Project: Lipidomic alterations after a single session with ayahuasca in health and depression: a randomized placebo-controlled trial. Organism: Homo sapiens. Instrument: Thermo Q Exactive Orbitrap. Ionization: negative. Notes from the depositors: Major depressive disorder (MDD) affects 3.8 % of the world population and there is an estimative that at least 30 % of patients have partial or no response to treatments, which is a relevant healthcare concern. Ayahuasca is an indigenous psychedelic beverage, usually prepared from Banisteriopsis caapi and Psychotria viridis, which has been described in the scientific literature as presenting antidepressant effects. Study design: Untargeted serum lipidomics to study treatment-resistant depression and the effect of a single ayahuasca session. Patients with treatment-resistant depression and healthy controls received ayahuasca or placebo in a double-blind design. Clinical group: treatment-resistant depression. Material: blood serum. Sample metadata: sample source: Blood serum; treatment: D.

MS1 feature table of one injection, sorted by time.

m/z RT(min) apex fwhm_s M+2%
413.220 5.44 8.4e4 77 -
390.498 5.44 7.7e4 4 -
418.913 5.44 7.5e4 28 -
213.113 5.44 7.1e4 7 -
153.092 5.44 6.9e4 4 -
618.299 5.45 4.2e5 8 20
392.265 5.45 2.6e5 7 -
585.510 5.45 2.1e5 5 -
445.257 5.45 2.0e5 6 -
186.113 5.45 1.5e5 7 -
317.160 5.45 1.4e5 26 -
547.312 5.45 1.3e5 10 -
381.337 5.45 1.3e5 29 -
476.985 5.45 1.2e5 34 -
515.300 5.45 1.2e5 7 -
329.161 5.45 1.1e5 77 -
313.165 5.45 1.0e5 18 -
457.998 5.45 9.1e4 77 -
300.263 5.45 8.9e4 62 -
257.103 5.45 8.7e4 94 -
202.996 5.45 7.5e4 6 -
471.282 5.46 2.1e5 10 -
340.203 5.46 1.7e5 9 -
351.221 5.46 1.5e5 15 -
372.275 5.46 1.2e5 5 -
241.181 5.46 1.2e5 9 -
126.987 5.46 1.1e5 10 -
173.045 5.46 1.0e5 21 -
283.192 5.46 9.0e4 7 -
157.994 5.46 8.5e4 26 -
285.134 5.46 7.4e4 23 -
301.129 5.46 7.2e4 11 -
473.279 5.46 7.0e4 5 -
280.974 5.47 3.2e5 10 -
354.013 5.47 1.8e5 8 -
283.155 5.47 1.2e5 7 -
221.999 5.47 1.1e5 23 -
357.192 5.47 9.2e4 26 -
341.196 5.47 9.1e4 7 -
261.134 5.47 8.9e4 9 -
169.017 5.47 8.8e4 9 -
137.025 5.47 8.7e4 142 -
479.323 5.47 8.0e4 18 -
201.031 5.47 7.9e4 7 -
245.103 5.47 7.5e4 19 -
255.124 5.47 7.2e4 10 -
366.268 5.47 6.9e4 6 -
115.921 5.48 3.6e5 14 -
282.971 5.48 1.4e5 8 -
280.236 5.48 1.3e5 19 -
187.134 5.48 1.1e5 17 -
315.181 5.48 9.4e4 13 -
375.166 5.48 8.4e4 51 -
298.247 5.48 8.4e4 14 -
490.250 5.50 2.7e5 8 -
216.004 5.50 1.2e5 23 -
141.063 5.50 1.0e5 7 -
285.207 5.50 9.3e4 32 -
313.239 5.50 8.8e4 8 -
253.144 5.50 8.3e4 9 -
343.176 5.50 8.2e4 60 -
542.320 5.50 6.8e4 4 -
463.012 5.51 2.2e5 74 -
467.286 5.51 2.0e5 19 -
327.181 5.51 1.1e5 34 -
141.024 5.51 1.0e5 42 -
189.007 5.51 6.7e4 15 -
538.998 5.52 1.9e5 50 -
382.013 5.52 1.4e5 46 -
431.228 5.52 1.0e5 19 -
276.931 5.52 1.0e5 134 -
229.144 5.52 8.4e4 28 -
131.061 5.52 7.7e4 11 -
122.025 5.52 7.4e4 24 -
285.271 5.53 1.0e5 16 -
274.962 5.53 7.9e4 46 -
251.148 5.53 7.9e4 20 -
206.980 5.53 7.7e4 9 -
333.156 5.53 6.7e4 10 -
391.316 5.54 8.5e4 28 -
378.985 5.56 9.0e4 69 -
189.980 5.56 8.1e4 8 -
215.165 5.56 6.6e4 4 -
469.885 5.57 1.2e5 74 -
299.150 5.57 9.4e4 10 -
137.061 5.58 7.0e4 7 -
327.254 5.58 6.9e4 18 -
406.936 5.59 7.1e4 46 -
141.012 5.61 2.4e5 18 -
316.925 5.61 9.0e4 20 -
173.045 5.61 7.9e4 66 -
146.960 5.62 1.5e5 11 -
236.953 5.62 1.0e5 20 -
344.999 5.62 7.7e4 23 -
445.244 5.62 7.0e4 7 -
216.992 5.63 3.3e5 117 -
165.041 5.63 7.7e4 26 -
341.196 5.63 7.2e4 12 -
424.856 5.64 6.6e4 6 -
517.003 5.65 7.3e4 7 -
157.036 5.67 8.4e4 36 -
356.977 5.67 7.8e4 7 -
123.056 5.67 6.9e4 8 -
121.944 5.68 3.8e5 162 -
216.919 5.68 1.3e5 10 -
209.004 5.68 8.4e4 10 -
431.228 5.68 7.5e4 41 -
131.071 5.69 1.2e5 65 -
300.081 5.70 9.2e4 52 -
508.813 5.70 7.9e4 13 -
216.989 5.72 1.3e5 10 -
146.961 5.72 1.2e5 12 -
224.023 5.72 9.5e4 12 -
415.306 5.73 1.4e5 7 -
249.150 5.73 7.7e4 9 -
141.011 5.74 2.5e5 26 -
117.056 5.74 8.9e4 65 -
140.973 5.75 1.2e5 10 -
303.145 5.75 8.8e4 18 -
255.124 5.75 8.7e4 17 -
129.019 5.75 7.4e4 22 -
428.915 5.75 7.1e4 16 -
230.028 5.76 7.3e4 35 -
371.170 5.76 7.0e4 7 -
153.039 5.76 6.7e4 8 -
136.863 5.78 6.8e4 16 -
140.986 5.79 9.0e4 23 -
451.875 5.79 6.7e4 10 -
237.950 5.81 9.5e4 74 -
689.557 5.81 9.1e4 6 -
372.865 5.81 8.6e4 23 -
421.299 5.81 8.3e4 7 -
113.024 5.81 7.8e4 37 -
361.187 5.81 7.3e4 6 -
319.034 5.81 6.8e4 4 -
148.970 5.83 2.5e5 116 -
412.950 5.83 9.4e4 31 -
547.311 5.83 7.7e4 17 -
217.014 5.84 2.8e5 24 -
176.981 5.84 9.0e4 60 -
442.866 5.85 9.1e4 39 -
229.108 5.85 8.3e4 27 -
401.218 5.88 1.0e5 130 -
141.063 5.88 9.4e4 10 -
194.928 5.88 9.1e4 180 -
147.970 5.88 7.1e4 6 -
131.061 5.88 6.8e4 16 -
118.041 5.89 8.9e4 72 -
376.891 5.89 6.7e4 7 -
171.020 5.90 1.2e5 14 -
336.894 5.90 9.0e4 43 -
225.113 5.90 8.5e4 14 -
172.106 5.90 8.3e4 38 -
142.910 5.90 8.3e4 20 -
343.037 5.90 7.4e4 7 -
136.016 5.90 7.3e4 11 -
209.004 5.90 6.9e4 10 -
146.960 5.91 1.4e5 13 -
433.208 5.91 8.3e4 25 -
224.023 5.91 7.3e4 14 -
169.017 5.91 7.1e4 7 -
169.123 5.93 7.3e4 11 -
301.166 5.94 8.5e4 8 -
372.865 5.94 7.3e4 20 -
216.989 5.95 1.2e5 4 -
286.951 5.95 7.0e4 22 -
393.904 5.96 1.3e5 8 -
222.976 5.96 7.0e4 27 -
147.963 5.99 1.8e5 116 -
428.915 5.99 7.7e4 14 -
211.931 5.99 6.9e4 4 -
301.129 5.99 6.9e4 13 -
415.306 6.00 1.8e5 10 -
188.972 6.00 6.9e4 9 -
231.943 6.00 6.7e4 15 -
188.898 6.01 1.9e5 115 -
116.080 6.01 7.3e4 29 -
146.918 6.01 7.0e4 114 -
253.144 6.02 6.6e4 7 -
190.895 6.04 1.6e5 28 -
141.092 6.04 1.1e5 66 -
415.233 6.04 1.0e5 22 -
141.063 6.04 9.5e4 10 -
619.300 6.04 9.0e4 37 -
479.323 6.04 7.7e4 16 -
290.906 6.04 7.5e4 43 -
572.805 6.04 7.1e4 15 -
245.103 6.04 6.7e4 7 -
217.013 6.05 3.0e5 11 -
146.972 6.05 1.5e5 113 -
216.920 6.05 1.2e5 10 -
217.091 6.05 8.6e4 7 -
165.041 6.06 8.9e4 8 -
209.004 6.06 7.2e4 16 -
347.878 6.06 7.2e4 15 -
141.011 6.07 2.1e5 10 -
309.280 6.07 1.0e5 5 -
283.192 6.07 8.1e4 29 -
218.963 6.07 7.6e4 47 -
217.108 6.09 8.0e4 13 -
